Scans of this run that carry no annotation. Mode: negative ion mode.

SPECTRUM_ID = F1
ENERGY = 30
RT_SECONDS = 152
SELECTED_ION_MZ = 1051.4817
m/e          Rel. Int.
=========================
92.927       98
415.137      18
655.321      58
673.352      30
681.357      58
699.355      35
957.547      100
957.585      63
1015.454     30
1015.503     63

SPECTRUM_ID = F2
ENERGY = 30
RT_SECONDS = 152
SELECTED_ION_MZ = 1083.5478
m/e          Rel. Int.
=========================
79.954       3
124.990      100
170.021      3
1047.398     8

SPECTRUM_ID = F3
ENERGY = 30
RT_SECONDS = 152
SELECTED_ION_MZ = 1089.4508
m/e          Rel. Int.
=========================
130.890      7
481.257      12
969.490      3
1085.994     1
1089.453     100

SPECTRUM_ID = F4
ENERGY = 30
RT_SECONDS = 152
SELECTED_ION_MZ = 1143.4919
m/e          Rel. Int.
=========================
307.276      2
535.283      3
535.309      2
1089.428     2
1143.493     100

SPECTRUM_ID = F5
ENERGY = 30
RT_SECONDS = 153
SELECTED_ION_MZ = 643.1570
m/e          Rel. Int.
=========================
531.167      100
563.194      11
607.184      61
643.160      79

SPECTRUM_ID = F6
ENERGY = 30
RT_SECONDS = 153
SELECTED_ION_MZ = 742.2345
m/e          Rel. Int.
=========================
134.047      100
531.162      37
531.206      3
563.194      4
607.184      78
643.153      8
643.176      4
692.479      7
742.242      6

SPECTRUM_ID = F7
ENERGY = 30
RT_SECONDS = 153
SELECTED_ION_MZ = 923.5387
m/e          Rel. Int.
=========================
607.326      1
887.442      1
887.574      1
923.548      100

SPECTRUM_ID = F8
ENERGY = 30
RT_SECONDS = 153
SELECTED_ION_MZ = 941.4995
m/e          Rel. Int.
=========================
249.187      1
655.333      1
905.505      1
905.533      1
923.543      1
938.541      1
941.505      100

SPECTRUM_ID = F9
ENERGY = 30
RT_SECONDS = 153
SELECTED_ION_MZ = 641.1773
m/e          Rel. Int.
=========================
114.020      4
148.009      100
152.994      4
177.071      5
198.038      3
230.067      6

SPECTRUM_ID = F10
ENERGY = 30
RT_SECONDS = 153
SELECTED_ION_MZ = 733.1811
m/e          Rel. Int.
=========================
124.990      100
275.199      24
397.134      22
415.136      12
673.324      11
733.174      21

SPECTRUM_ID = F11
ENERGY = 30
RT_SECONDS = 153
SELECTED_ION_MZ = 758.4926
m/e          Rel. Int.
=========================
293.178      1
311.189      2
440.244      1
464.314      1
608.191      1
623.167      1
708.471      2
758.499      100

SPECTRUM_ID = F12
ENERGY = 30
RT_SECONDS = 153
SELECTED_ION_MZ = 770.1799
m/e          Rel. Int.
=========================
161.970      11
622.167      15
645.152      30
658.166      40
688.179      8
734.187      26
734.213      100
734.282      6
758.501      40
770.185      71

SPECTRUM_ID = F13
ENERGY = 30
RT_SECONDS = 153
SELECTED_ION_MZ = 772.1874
m/e          Rel. Int.
=========================
624.192      14
660.150      23
660.182      11
662.186      14
734.211      100
736.199      47
736.226      59
736.335      15
772.180      12
772.199      81

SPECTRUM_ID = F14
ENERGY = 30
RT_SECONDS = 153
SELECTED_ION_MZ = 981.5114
m/e          Rel. Int.
=========================
655.330      1
657.342      1
921.562      3
981.522      100

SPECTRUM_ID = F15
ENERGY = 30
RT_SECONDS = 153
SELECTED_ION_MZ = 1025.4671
m/e          Rel. Int.
=========================
92.927       100
94.925       8
981.473      4
981.541      16
987.450      10
989.499      82

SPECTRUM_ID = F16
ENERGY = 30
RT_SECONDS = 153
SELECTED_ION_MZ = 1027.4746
m/e          Rel. Int.
=========================
92.928       32
94.925       100
953.542      20
989.501      36
991.440      12
991.472      26
991.497      82

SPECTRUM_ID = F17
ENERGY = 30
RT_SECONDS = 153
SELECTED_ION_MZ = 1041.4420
m/e          Rel. Int.
=========================
108.905      100
130.890      31

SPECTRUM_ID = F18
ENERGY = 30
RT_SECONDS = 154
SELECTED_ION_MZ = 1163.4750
m/e          Rel. Int.
=========================
555.283      63
1163.478     100

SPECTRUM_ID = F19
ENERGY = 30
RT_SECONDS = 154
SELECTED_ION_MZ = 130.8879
m/e          Rel. Int.
=========================
130.895      100

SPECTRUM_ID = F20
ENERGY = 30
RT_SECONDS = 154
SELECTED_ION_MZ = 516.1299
m/e          Rel. Int.
=========================
148.007      24
466.328      100

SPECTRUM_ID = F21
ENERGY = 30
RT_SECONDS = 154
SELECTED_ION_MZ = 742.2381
m/e          Rel. Int.
=========================
134.047      100
531.171      26
607.178      43
630.221      7

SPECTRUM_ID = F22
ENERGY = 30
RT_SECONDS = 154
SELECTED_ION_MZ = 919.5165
m/e          Rel. Int.
=========================
397.129      1
655.346      1
859.515      1
916.628      1
919.516      100

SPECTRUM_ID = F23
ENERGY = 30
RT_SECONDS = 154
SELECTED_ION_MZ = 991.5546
m/e          Rel. Int.
=========================
275.200      31
301.218      3
379.122      16
397.134      27
629.318      6
655.333      84
673.341      44
681.340      6
699.357      3
931.543      100

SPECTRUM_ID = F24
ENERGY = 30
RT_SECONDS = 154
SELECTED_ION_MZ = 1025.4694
m/e          Rel. Int.
=========================
92.927       100
275.202      19
379.131      14
397.115      12
655.324      19
673.343      32
931.518      17
931.554      74
989.483      69
991.519      36

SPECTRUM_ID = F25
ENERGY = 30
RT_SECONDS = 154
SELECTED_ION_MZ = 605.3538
m/e          Rel. Int.
=========================
490.324      64
518.321      4
578.345      100

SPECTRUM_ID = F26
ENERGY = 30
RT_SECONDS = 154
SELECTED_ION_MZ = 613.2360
m/e          Rel. Int.
=========================
490.333      7
555.284      100
578.337      4
613.237      27

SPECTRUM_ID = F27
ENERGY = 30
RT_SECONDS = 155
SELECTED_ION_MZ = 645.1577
m/e          Rel. Int.
=========================
505.168      3
531.165      52
533.170      55
563.188      5
565.200      4
607.184      33
609.187      36
645.161      100

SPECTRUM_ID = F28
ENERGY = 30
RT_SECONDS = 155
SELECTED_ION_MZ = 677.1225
m/e          Rel. Int.
=========================
531.173      14
533.182      14
565.130      46
569.164      7
595.183      6
609.177      6
641.145      43
645.138      9
645.172      19
677.120      100

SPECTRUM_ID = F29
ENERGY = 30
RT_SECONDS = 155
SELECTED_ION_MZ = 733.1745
m/e          Rel. Int.
=========================
94.979       3
122.977      10
124.992      100
275.202      8
397.141      10
637.195      4
673.322      4
673.350      9

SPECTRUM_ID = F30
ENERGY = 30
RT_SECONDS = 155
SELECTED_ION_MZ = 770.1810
m/e          Rel. Int.
=========================
581.179      4
609.190      3
622.175      4
658.151      19
662.198      4
662.220      4
688.154      4
690.197      8
734.206      100
770.183      23

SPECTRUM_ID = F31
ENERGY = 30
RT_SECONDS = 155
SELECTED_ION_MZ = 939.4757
m/e          Rel. Int.
=========================
275.202      2
397.135      2
655.310      1
655.340      3
673.338      3
931.553      1
939.488      100

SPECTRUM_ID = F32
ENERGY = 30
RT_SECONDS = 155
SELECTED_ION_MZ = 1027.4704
m/e          Rel. Int.
=========================
92.927       26
94.926       86
387.083      4
939.493      18
989.419      9
989.473      59
991.444      14
991.500      100

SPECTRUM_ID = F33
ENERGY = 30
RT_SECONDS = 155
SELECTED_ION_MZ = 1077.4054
m/e          Rel. Int.
=========================
144.870      100
146.869      24
1077.402     57

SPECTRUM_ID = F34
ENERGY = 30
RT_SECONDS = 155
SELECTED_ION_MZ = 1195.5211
m/e          Rel. Int.
=========================
542.324      31
560.332      16
560.356      31
587.349      100

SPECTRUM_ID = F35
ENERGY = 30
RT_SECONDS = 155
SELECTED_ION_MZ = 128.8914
m/e          Rel. Int.
=========================
128.891      100

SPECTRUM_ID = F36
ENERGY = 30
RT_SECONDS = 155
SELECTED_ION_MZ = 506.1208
m/e          Rel. Int.
=========================
70.031       4
148.006      100
174.016      10
239.064      4
443.223      4
470.347      4

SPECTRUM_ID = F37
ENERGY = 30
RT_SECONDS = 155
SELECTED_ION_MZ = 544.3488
m/e          Rel. Int.
=========================
492.344      4
494.357      100

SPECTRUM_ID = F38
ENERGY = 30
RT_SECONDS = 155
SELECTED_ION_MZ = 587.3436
m/e          Rel. Int.
=========================
421.264      18
494.365      13
542.318      97
560.332      100

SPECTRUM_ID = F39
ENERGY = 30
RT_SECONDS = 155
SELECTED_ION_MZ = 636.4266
m/e          Rel. Int.
=========================
171.100      4
199.133      39
217.149      6
436.280      14
464.310      3
510.272      5
542.336      7
573.388      7
618.404      6
636.427      100

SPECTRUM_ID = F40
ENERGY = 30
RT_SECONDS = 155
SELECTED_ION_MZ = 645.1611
m/e          Rel. Int.
=========================
505.177      2
531.167      51
533.172      56
563.191      5
565.197      6
607.183      29
609.190      37
645.163      100

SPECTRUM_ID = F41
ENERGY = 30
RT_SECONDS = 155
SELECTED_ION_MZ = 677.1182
m/e          Rel. Int.
=========================
531.157      12
533.173      6
565.121      32
597.148      11
607.179      13
609.181      12
639.159      10
641.139      45
645.157      32
677.117      100

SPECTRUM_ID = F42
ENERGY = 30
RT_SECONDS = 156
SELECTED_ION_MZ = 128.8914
m/e          Rel. Int.
=========================
128.892      100

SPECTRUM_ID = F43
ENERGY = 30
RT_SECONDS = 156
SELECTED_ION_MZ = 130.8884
m/e          Rel. Int.
=========================
130.891      100

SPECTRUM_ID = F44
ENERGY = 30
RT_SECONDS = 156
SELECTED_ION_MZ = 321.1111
m/e          Rel. Int.
=========================
41.998       19
73.013       30
99.022       100
111.020      31
130.087      20
134.048      31
186.041      32
199.182      75
241.188      46
285.187      45

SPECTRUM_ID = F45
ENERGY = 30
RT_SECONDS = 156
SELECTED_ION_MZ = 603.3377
m/e          Rel. Int.
=========================
293.246      4
488.312      83
516.315      4
521.280      9
540.289      5
553.305      4
558.333      4
567.224      3
576.326      100

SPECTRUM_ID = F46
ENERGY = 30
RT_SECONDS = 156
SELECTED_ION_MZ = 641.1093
m/e          Rel. Int.
=========================
120.015      7
148.008      100
153.000      5
230.064      34
488.313      22
605.182      15

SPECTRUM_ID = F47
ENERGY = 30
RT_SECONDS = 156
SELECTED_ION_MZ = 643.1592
m/e          Rel. Int.
=========================
503.172      4
531.168      100
535.200      3
563.194      11
607.186      63
643.164      90

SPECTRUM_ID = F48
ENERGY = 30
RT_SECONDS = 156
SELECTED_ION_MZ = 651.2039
m/e          Rel. Int.
=========================
356.988      7
358.987      9
531.164      23
563.186      4
607.186      19
613.230      54
615.231      100
643.164      29

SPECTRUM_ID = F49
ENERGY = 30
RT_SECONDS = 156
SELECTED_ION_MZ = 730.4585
m/e          Rel. Int.
=========================
122.977      2
239.161      1
311.186      1
436.278      2
613.225      2
615.236      2
640.235      2
680.414      1
680.448      4
730.464      100

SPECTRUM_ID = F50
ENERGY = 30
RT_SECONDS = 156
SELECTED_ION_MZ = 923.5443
m/e          Rel. Int.
=========================
633.354      1
651.362      1
885.572      1
887.575      2
923.550      100

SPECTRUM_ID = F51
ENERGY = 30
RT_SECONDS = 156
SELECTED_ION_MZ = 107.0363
m/e          Rel. Int.
=========================
107.038      100

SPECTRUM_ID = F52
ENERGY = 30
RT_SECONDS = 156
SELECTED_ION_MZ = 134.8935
m/e          Rel. Int.
=========================
65.013       8
66.018       8
92.026       11
93.028       32
99.927       35
107.037      22
108.038      100
134.896      11

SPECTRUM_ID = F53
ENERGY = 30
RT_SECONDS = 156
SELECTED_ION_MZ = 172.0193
m/e          Rel. Int.
=========================
92.025       4
107.036      16
134.047      100

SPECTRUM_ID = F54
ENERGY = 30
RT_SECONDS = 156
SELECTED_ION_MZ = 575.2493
m/e          Rel. Int.
=========================
225.010      2
512.271      1
575.253      100

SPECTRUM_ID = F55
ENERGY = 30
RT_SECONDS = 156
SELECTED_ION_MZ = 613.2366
m/e          Rel. Int.
=========================
356.993      6
555.286      100
613.242      27

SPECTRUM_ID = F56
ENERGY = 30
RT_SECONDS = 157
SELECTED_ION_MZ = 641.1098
m/e          Rel. Int.
=========================
148.005      100
198.047      30
230.057      19
565.177      51
605.137      42

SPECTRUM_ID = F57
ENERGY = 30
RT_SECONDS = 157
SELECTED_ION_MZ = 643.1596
m/e          Rel. Int.
=========================
503.172      4
531.170      100
535.201      3
563.195      11
607.186      63
643.163      86

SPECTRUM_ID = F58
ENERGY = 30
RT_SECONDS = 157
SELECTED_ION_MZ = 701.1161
m/e          Rel. Int.
=========================
92.927       13
503.175      6
531.169      78
563.195      17
607.167      18
607.191      50
623.170      6
643.166      100
665.183      5
701.124      9

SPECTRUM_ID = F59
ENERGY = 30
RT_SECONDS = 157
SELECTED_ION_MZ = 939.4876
m/e          Rel. Int.
=========================
275.197      1
397.144      1
655.330      1
903.489      1
939.491      100

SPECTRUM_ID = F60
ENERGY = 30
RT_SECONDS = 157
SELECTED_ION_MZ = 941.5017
m/e          Rel. Int.
=========================
379.120      1
397.137      1
655.330      1
905.520      2
941.508      100

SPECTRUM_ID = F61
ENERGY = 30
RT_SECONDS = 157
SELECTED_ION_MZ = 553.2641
m/e          Rel. Int.
=========================
225.009      1
553.269      100

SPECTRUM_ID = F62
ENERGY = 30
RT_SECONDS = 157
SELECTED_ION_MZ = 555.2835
m/e          Rel. Int.
=========================
225.007      1
555.285      100

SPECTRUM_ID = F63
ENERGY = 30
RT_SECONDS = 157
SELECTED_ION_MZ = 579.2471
m/e          Rel. Int.
=========================
464.316      6
552.308      4
552.326      7
555.286      100

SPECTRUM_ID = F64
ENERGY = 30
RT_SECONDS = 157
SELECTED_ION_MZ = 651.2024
m/e          Rel. Int.
=========================
356.994      5
358.987      14
374.999      3
613.235      52
613.266      3
615.229      100
615.280      3

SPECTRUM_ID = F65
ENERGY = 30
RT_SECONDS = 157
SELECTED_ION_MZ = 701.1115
m/e          Rel. Int.
=========================
92.927       100
531.142      5
607.148      6
615.217      19
629.168      25
643.164      20
665.128      12
665.197      12
701.102      21

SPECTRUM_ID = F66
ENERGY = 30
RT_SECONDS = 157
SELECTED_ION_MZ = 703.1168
m/e          Rel. Int.
=========================
92.929       23
94.926       100
561.188      24
607.189      34
623.172      21
627.091      22
638.133      26
667.128      18
667.163      44
703.108      43

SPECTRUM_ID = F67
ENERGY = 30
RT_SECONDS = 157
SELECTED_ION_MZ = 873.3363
m/e          Rel. Int.
=========================
265.147      100
873.342      39

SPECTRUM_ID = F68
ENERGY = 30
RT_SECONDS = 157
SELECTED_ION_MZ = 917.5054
m/e          Rel. Int.
=========================
301.205      1
309.078      2
625.354      3
857.545      3
881.530      2
917.500      100

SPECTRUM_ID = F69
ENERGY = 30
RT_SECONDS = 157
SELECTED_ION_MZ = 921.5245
m/e          Rel. Int.
=========================
861.563      1
885.542      1
921.529      100

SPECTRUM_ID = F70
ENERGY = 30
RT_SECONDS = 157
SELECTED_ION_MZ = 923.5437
m/e          Rel. Int.
=========================
887.565      3
920.623      1
921.546      2
923.550      100

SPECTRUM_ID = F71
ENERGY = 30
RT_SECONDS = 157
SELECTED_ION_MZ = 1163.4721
m/e          Rel. Int.
=========================
555.284      80
1163.480     100

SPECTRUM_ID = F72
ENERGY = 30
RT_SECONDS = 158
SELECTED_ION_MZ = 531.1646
m/e          Rel. Int.
=========================
222.939      3
223.138      2
223.940      2
225.029      1
227.007      1
255.222      3
481.300      1
481.320      2
495.220      1
531.167      100

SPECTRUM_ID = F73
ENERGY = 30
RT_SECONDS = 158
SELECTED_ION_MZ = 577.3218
m/e          Rel. Int.
=========================
302.982      4
462.297      100
490.297      5
550.312      81

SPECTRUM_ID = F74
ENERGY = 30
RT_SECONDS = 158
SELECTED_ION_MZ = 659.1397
m/e          Rel. Int.
=========================
520.181      4
521.143      7
547.159      39
551.193      3
579.185      8
591.133      3
591.188      4
623.180      100
623.223      5

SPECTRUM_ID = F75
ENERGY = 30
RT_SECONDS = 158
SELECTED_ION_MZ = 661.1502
m/e          Rel. Int.
=========================
547.165      30
549.166      18
581.197      11
623.174      77
623.233      6
625.182      72
644.138      7
644.168      20
644.198      6
661.158      100

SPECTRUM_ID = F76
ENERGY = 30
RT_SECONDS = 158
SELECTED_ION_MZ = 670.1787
m/e          Rel. Int.
=========================
61.988       35
506.184      7
531.160      11
533.176      15
534.171      100
563.184      10
578.154      6
607.186      9
610.185      57
670.178      6

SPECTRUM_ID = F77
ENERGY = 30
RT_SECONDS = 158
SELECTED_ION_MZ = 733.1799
m/e          Rel. Int.
=========================
124.991      100
733.175      4

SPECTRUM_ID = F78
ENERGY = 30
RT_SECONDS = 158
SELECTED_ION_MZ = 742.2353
m/e          Rel. Int.
=========================
134.046      100
531.168      55
607.184      65

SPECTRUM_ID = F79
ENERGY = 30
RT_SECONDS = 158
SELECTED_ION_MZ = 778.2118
m/e          Rel. Int.
=========================
531.166      3
607.181      10
643.161      100

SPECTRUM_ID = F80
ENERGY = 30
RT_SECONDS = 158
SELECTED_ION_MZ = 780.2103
m/e          Rel. Int.
=========================
134.045      3
607.183      6
609.185      4
644.161      6
645.159      100

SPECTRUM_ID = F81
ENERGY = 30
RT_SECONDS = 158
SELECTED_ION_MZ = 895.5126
m/e          Rel. Int.
=========================
287.132      2
379.131      1
607.174      1
645.178      16
895.515      100

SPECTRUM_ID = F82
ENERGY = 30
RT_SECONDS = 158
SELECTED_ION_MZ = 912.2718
m/e          Rel. Int.
=========================
531.160      10
531.170      13
607.168      16
607.678      32
608.182      53
609.183      27
757.184      18
757.206      15
895.541      15
912.283      100

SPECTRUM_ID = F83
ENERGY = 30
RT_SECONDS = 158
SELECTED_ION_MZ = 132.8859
m/e          Rel. Int.
=========================
132.867      100
132.888      100

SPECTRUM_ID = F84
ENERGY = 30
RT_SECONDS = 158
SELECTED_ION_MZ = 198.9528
m/e          Rel. Int.
=========================
42.999       100
116.926      75

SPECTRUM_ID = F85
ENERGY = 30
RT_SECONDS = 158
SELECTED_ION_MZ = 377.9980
m/e          Rel. Int.
=========================
129.014      45
129.990      78
136.972      47
136.982      9
156.010      20
159.017      30
205.059      34
208.956      12
243.978      100
248.007      19

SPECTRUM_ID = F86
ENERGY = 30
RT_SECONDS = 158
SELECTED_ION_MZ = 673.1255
m/e          Rel. Int.
=========================
487.193      95
533.209      27
550.225      55
593.240      100
599.158      77
613.226      58
637.106      30
637.145      79
637.174      89
637.266      44

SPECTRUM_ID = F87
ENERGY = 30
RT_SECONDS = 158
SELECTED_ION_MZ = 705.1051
m/e          Rel. Int.
=========================
94.926       68
591.152      52
593.153      52
609.103      53
667.153      76
667.197      56
669.104      56
669.143      42
669.167      70
705.105      100

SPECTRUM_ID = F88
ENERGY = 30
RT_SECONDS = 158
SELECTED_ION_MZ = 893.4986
m/e          Rel. Int.
=========================
893.451      2
893.502      100
893.615      4

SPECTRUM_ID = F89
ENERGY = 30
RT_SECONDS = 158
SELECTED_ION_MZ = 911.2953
m/e          Rel. Int.
=========================
148.009      18
607.148      18
607.192      100
607.243      27
756.186      56
756.214      81

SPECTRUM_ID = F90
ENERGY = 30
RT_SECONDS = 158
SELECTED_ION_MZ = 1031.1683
m/e          Rel. Int.
=========================
422.972      100

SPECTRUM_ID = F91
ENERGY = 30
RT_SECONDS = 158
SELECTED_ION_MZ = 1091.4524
m/e          Rel. Int.
=========================
481.264      1
483.277      7
1091.460     100

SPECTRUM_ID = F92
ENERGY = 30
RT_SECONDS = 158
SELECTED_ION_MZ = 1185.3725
m/e          Rel. Int.
=========================
541.227      15
576.264      8
1070.475     17
1091.477     10
1111.434     21
1113.432     56
1149.353     23
1149.409     100
1158.497     50
1185.385     33

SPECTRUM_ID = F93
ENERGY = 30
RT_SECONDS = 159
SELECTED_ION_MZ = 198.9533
m/e          Rel. Int.
=========================
42.998       100

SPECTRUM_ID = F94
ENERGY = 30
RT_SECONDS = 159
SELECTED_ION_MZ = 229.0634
m/e          Rel. Int.
=========================
41.005       35
46.995       41
57.979       41
59.014       41
71.016       100
99.013       11
100.039      22
111.007      34
112.987      86
148.044      13

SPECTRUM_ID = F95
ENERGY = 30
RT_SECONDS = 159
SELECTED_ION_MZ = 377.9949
m/e          Rel. Int.
=========================
85.965       19
110.960      84
129.991      100
130.000      17
133.001      46
136.975      70
159.018      25
186.040      31
206.984      14
243.980      55

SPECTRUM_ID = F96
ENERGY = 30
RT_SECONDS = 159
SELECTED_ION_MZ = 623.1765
m/e          Rel. Int.
=========================
255.242      3
483.278      6
491.171      1
520.173      3
547.166      3
579.190      4
585.205      9
587.202      7
587.262      1
623.180      100

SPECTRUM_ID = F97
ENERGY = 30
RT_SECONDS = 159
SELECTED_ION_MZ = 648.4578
m/e          Rel. Int.
=========================
201.150      26
464.314      5
506.175      4
534.168      98
538.203      6
566.200      9
578.160      7
610.191      42
612.202      9
648.459      100

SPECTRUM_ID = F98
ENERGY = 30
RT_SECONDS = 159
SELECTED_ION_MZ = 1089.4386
m/e          Rel. Int.
=========================
481.254      9
648.454      3
1089.450     100

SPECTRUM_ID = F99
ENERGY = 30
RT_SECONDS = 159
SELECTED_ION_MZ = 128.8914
m/e          Rel. Int.
=========================
128.895      100

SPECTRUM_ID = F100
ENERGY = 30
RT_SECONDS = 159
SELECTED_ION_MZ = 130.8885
m/e          Rel. Int.
=========================
130.890      100

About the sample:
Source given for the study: Galaxea fascicularis, Clavularia inflata
MS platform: ABI Sciex 6600 TripleTOF
Material: whole coral holobiont
Time: 72 h
Method: HILIC, negative mode
Treatment: heat stress (33 °C)
Run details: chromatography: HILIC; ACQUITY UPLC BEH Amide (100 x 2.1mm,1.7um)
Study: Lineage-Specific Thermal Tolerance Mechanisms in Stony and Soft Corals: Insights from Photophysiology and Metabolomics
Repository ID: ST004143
